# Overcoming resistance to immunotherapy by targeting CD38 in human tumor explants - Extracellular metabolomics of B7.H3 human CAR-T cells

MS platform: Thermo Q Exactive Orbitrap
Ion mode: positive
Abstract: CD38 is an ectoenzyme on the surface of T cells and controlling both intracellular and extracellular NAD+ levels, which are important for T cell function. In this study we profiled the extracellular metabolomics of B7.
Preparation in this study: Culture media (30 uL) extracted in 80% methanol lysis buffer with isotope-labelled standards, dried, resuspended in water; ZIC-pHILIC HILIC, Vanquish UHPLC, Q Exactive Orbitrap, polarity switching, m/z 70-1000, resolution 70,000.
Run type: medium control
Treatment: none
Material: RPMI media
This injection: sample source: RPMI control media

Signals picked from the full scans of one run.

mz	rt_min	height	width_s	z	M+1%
173.092	5.34	9.4e7	11	1	8
268.140	5.39	1.3e7	14	1	13
132.102	5.41	9.3e8	7	-	-
87.100	5.43	1.2e7	7	1	4
132.097	5.45	8.8e6	8	-	-
209.092	5.45	7.2e6	18	1	14
132.107	5.47	7.9e6	20	-	-
132.102	5.51	1.2e9	6	1	6
133.105	5.51	8.4e7	6	1	6
139.119	5.51	3.4e7	21	-	-
158.118	5.51	1.4e7	6	-	-
92.110	5.51	5.4e6	15	-	-
86.097	5.53	2.7e8	11	1	5
132.097	5.55	8.6e6	14	1	6
173.129	5.55	5.2e6	22	1	12
137.046	5.64	8.7e6	7	-	-
76.076	5.68	3.7e6	8	-	-
133.105	5.72	3.4e7	5	-	-
204.123	5.74	7.3e7	15	1	10
335.106	5.74	5.3e6	17	1	19
83.060	5.76	3.8e6	36	-	-
86.097	5.82	1.9e8	9	-	-
130.087	5.83	6.6e6	14	1	7
86.097	5.87	2.7e8	6	-	-
304.150	5.89	4.4e6	16	1	16
132.102	5.97	1.1e9	23	1	7
86.097	5.97	3.0e8	7	1	6
118.086	6.03	7.0e8	18	1	6
235.165	6.03	3.0e7	11	1	10
92.110	6.03	6.5e6	18	-	-
150.058	6.05	2.0e7	5	-	-
132.098	6.05	7.2e6	8	-	-
86.097	6.08	2.2e8	6	-	-
86.097	6.14	1.6e8	5	-	-
155.054	6.14	7.6e6	14	-	-
174.124	6.16	1.2e7	14	1	9
146.060	6.18	6.3e6	7	-	-
133.072	6.18	5.6e6	11	-	-
138.049	6.20	6.3e6	6	-	-
83.060	6.22	4.4e6	98	1	6
